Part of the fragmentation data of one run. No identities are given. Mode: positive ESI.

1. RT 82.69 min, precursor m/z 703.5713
183.980=1.000
339.369=0.041
340.279=0.044
364.222=0.140
365.204=0.145
605.583=0.021
643.455=0.027
667.709=0.022
685.489=0.237
686.640=0.046

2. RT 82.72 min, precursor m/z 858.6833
184.014=1.000
196.119=0.062
601.604=0.020
602.615=0.022
675.594=0.080
689.786=0.023
717.764=0.083
734.733=0.031
773.693=0.025
798.858=0.048
799.685=0.225
800.750=0.069
822.583=0.033
840.816=0.178
841.982=0.047

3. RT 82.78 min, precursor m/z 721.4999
184.032=1.000
184.979=0.178
437.340=0.085
465.387=0.111
469.270=0.106
483.481=0.077
497.240=0.063
499.442=0.065
537.488=0.182
551.693=0.080
561.375=0.085
580.692=0.119
591.366=0.065
597.516=0.385
623.638=0.079
645.478=0.068
661.450=0.224
663.518=0.063
685.587=0.105
686.468=0.072
703.497=0.448
704.331=0.134

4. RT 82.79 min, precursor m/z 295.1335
99.137=0.042
139.072=0.094
165.186=0.088
177.079=0.054
179.160=0.068
195.201=0.072
207.139=0.074
221.103=0.105
222.168=0.097
223.196=0.270
234.240=0.087
235.210=0.241
237.094=0.975
238.179=0.371
239.161=0.045
249.251=0.138
251.256=0.046
253.106=0.135
259.205=0.119
267.303=0.060
277.195=1.000
278.208=0.229

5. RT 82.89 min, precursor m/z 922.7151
293.195=0.042
311.176=0.052
313.169=0.064
575.477=0.238
576.686=0.085
577.517=1.000
599.597=0.034
601.464=0.184
603.599=0.056
621.552=0.042
623.575=0.193
625.573=0.190
627.685=0.027
649.508=0.338
686.491=0.031
837.694=0.488
862.733=0.037
863.687=0.066
864.694=0.056
887.811=0.046
905.085=0.110
905.862=0.746

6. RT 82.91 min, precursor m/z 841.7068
184.026=1.000
453.497=0.026
495.464=0.021
496.534=0.068
541.459=0.032
624.578=0.034
656.553=0.117
658.643=0.105
729.681=0.022
755.983=0.023
756.630=0.630
757.636=0.043
764.653=0.029
779.814=0.030
781.653=0.156
782.671=0.951
783.716=0.084
794.682=0.029
805.728=0.024
807.735=0.033
823.854=0.379
824.698=0.074

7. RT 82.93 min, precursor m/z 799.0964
184.042=0.666
524.577=0.105
525.431=0.068
529.378=0.080
547.303=0.142
556.739=0.068
599.418=0.091
615.711=0.080
627.613=0.077
656.966=0.084
657.670=0.841
658.558=0.377
681.609=0.077
710.784=0.083
739.634=1.000
740.564=0.445
741.536=0.176
755.549=0.670
756.598=0.169
762.536=0.146
780.695=0.311
781.644=0.625

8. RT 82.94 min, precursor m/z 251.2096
117.136=0.026
122.974=0.050
135.121=0.038
137.146=0.024
138.092=0.128
139.173=0.171
140.182=0.028
153.084=0.108
154.109=1.000
178.166=0.041
179.156=0.200
180.204=0.125
191.103=0.450
192.018=0.057
193.147=0.199
194.201=0.360
195.165=0.095
208.018=0.105
209.152=0.159
215.262=0.050
233.166=0.428
234.169=0.281

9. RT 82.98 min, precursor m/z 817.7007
183.986=1.000
184.960=0.130
185.968=0.043
676.602=0.048
677.552=0.026
759.501=0.033
774.697=0.025
775.678=0.045
799.730=0.294
800.659=0.049

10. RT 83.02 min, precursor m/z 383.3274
97.123=0.054
113.111=0.054
163.195=0.211
177.151=0.088
189.127=0.056
213.114=0.052
239.177=0.076
247.183=0.462
251.147=0.052
253.192=0.096
269.102=0.058
271.311=0.077
273.268=0.065
295.193=0.099
323.272=0.190
324.164=0.070
325.234=0.066
326.974=0.409
347.191=0.072
355.261=0.079
365.289=1.000
366.265=0.121

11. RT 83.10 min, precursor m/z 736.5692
184.041=1.000
185.011=0.259
186.013=0.066
376.209=0.027
437.722=0.025
439.371=0.091
480.374=0.039
498.368=0.021
508.545=0.029
519.541=0.041
552.493=0.025
577.455=0.022
663.501=0.096
676.456=0.038
678.537=0.027
692.833=0.021
701.722=0.025
718.601=0.151
719.574=0.067

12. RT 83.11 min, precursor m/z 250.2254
111.101=0.033
138.057=1.000
138.984=0.026
140.105=0.221
152.102=0.032
153.053=0.335
164.150=0.024
178.097=0.534
179.080=0.391
190.104=0.287
191.132=0.070
192.194=0.053
193.087=0.618
207.141=0.029
208.114=0.061
222.251=0.021
232.083=0.096
233.184=0.132

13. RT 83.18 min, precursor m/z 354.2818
103.039=1.000
175.038=0.666
336.397=0.066
337.204=0.303

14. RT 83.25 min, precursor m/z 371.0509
129.073=0.127
147.063=0.102
195.001=0.273
234.262=0.035
241.235=0.130
259.120=0.418
286.758=0.035
295.081=0.155
296.077=0.034
297.196=0.072
309.269=0.038
310.191=0.036
311.070=0.260
312.316=0.054
313.204=0.066
327.196=0.033
328.971=1.000
329.947=0.054
335.188=0.043
353.018=0.665
354.181=0.085
355.065=0.448

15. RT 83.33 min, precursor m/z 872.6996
183.973=1.000
184.951=0.059
313.198=0.056
504.421=0.033
523.560=0.027
551.537=0.307
573.582=0.074
575.411=0.347
576.143=0.038
577.458=0.141
599.487=0.484
601.638=0.073
608.494=0.035
627.569=0.034
687.760=0.059
731.624=0.023
813.680=0.028
837.813=0.070
854.172=0.024
854.792=0.065
855.746=0.805
856.612=0.023

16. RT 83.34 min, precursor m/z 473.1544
100.111=0.024
103.075=0.097
116.967=0.207
123.079=0.022
134.978=0.031
167.152=0.028
181.083=0.020
195.034=1.000
209.076=0.025
237.081=0.281
267.119=0.025
305.091=0.027
361.154=0.173
417.215=0.171

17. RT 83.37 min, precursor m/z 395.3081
151.107=0.066
191.138=0.093
193.194=0.058
221.196=0.051
233.258=0.054
249.027=0.057
251.104=0.061
265.255=0.081
275.281=0.061
281.133=0.083
283.198=0.053
295.300=0.059
317.374=0.062
335.189=0.279
337.232=0.121
338.240=0.083
339.375=0.087
353.161=0.070
359.279=0.057
367.434=0.054
377.217=1.000
378.203=0.229

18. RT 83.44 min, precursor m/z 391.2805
113.047=0.329
148.956=1.000
166.968=0.141
261.182=0.173
279.032=0.870
331.211=0.026
333.213=0.036
373.335=0.166
374.321=0.061

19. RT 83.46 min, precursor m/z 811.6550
184.002=1.000
184.988=0.062
537.557=0.025
538.550=0.051
552.633=0.027
618.070=0.028
627.595=0.030
628.556=0.068
726.640=0.024
751.550=0.073
752.544=0.438
753.538=0.148
793.752=0.183
794.786=0.033

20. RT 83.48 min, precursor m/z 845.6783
183.981=1.000
184.995=0.178
523.291=0.026
524.482=0.020
548.563=0.023
600.602=0.020
660.710=0.028
704.693=0.035
785.676=0.029
786.562=0.034
827.706=0.172
828.791=0.069

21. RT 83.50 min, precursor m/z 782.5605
183.995=0.605
392.365=0.022
509.481=0.045
523.538=0.039
537.500=0.027
599.582=0.157
641.565=0.165
706.573=0.020
722.700=0.045
723.503=1.000
724.596=0.317
764.538=0.076

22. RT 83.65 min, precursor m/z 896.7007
184.008=0.414
311.184=0.094
313.351=0.048
549.549=0.073
551.541=1.000
552.363=0.062
575.535=0.273
577.534=0.125
597.527=0.131
599.494=0.186
601.622=0.075
623.499=0.373
625.492=0.041
651.534=0.053
756.697=0.033
811.686=0.125
836.636=0.091
837.781=0.226
838.814=0.103
861.866=0.079
878.733=0.115
879.769=0.856

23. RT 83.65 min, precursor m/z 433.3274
98.984=1.000
149.022=0.250
208.952=0.108
210.948=0.125
433.332=0.029

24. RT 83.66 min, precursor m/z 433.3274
127.044=0.650
141.044=0.709
149.039=0.146
167.010=0.042
208.959=0.037
210.857=0.116
239.124=0.080
274.241=0.087
275.111=0.816
289.128=1.000
293.115=0.331
307.177=0.315
318.924=0.083
320.961=0.818
322.903=0.698
345.099=0.046
359.147=0.034
373.138=0.113
375.107=0.055
399.443=0.038
415.296=0.239
416.284=0.233

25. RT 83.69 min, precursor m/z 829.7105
184.009=1.000
184.845=0.059
688.734=0.069
769.814=0.052
770.674=0.159
771.491=0.026
811.766=0.325
812.872=0.024

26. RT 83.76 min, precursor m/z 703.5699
184.020=1.000
339.293=0.040
340.210=0.041
364.194=0.159
365.234=0.175
645.492=0.020
685.487=0.282
686.502=0.037

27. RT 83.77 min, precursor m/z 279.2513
98.096=0.115
110.096=0.080
124.111=0.873
138.127=0.377
139.122=0.293
141.137=0.070
149.022=0.080
150.127=0.437
153.137=0.256
164.142=1.000
165.137=0.107
167.153=0.091
178.157=0.091
179.153=0.155
190.158=0.055
196.179=0.061
207.184=0.619
221.199=0.078
222.195=0.611
236.210=0.767
262.226=0.224
279.254=0.916

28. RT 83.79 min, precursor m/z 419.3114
85.091=0.161
123.106=0.027
127.089=0.627
149.045=0.111
167.131=0.029
249.153=0.027
257.123=0.030
261.231=0.035
275.115=1.000
279.149=0.029
289.114=0.090
293.159=0.343
307.134=0.031
345.370=0.030
359.180=0.094
360.174=0.031
361.205=0.048
363.260=0.028
376.982=0.122
383.400=0.027
401.375=0.189
402.324=0.182

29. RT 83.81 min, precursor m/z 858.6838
183.957=1.000
184.889=0.038
196.140=0.069
504.453=0.028
537.595=0.045
594.533=0.036
602.411=0.042
617.680=0.025
675.487=0.077
689.626=0.024
717.675=0.132
769.601=0.025
798.800=0.069
799.656=0.269
800.526=0.061
813.138=0.025
840.835=0.242
841.786=0.059

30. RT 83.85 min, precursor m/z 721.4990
183.999=1.000
185.035=0.202
371.358=0.062
437.263=0.060
445.325=0.100
483.393=0.086
511.309=0.090
513.412=0.068
537.416=0.136
538.433=0.074
552.481=0.101
578.479=0.079
580.642=0.094
597.502=0.279
645.480=0.138
647.512=0.067
661.579=0.258
663.297=0.069
677.340=0.079
685.709=0.086
703.573=0.805
704.491=0.186

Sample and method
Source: Mus musculus
Run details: strain: C57BL/6J; material: lung; method: LC-MS/MS lipidomics, HSS T3 column, Velos Orbitrap, positive mode
Title: Lipidomics reveals dramatic lipid compositional changes in the maturing postnatal lung
MassIVE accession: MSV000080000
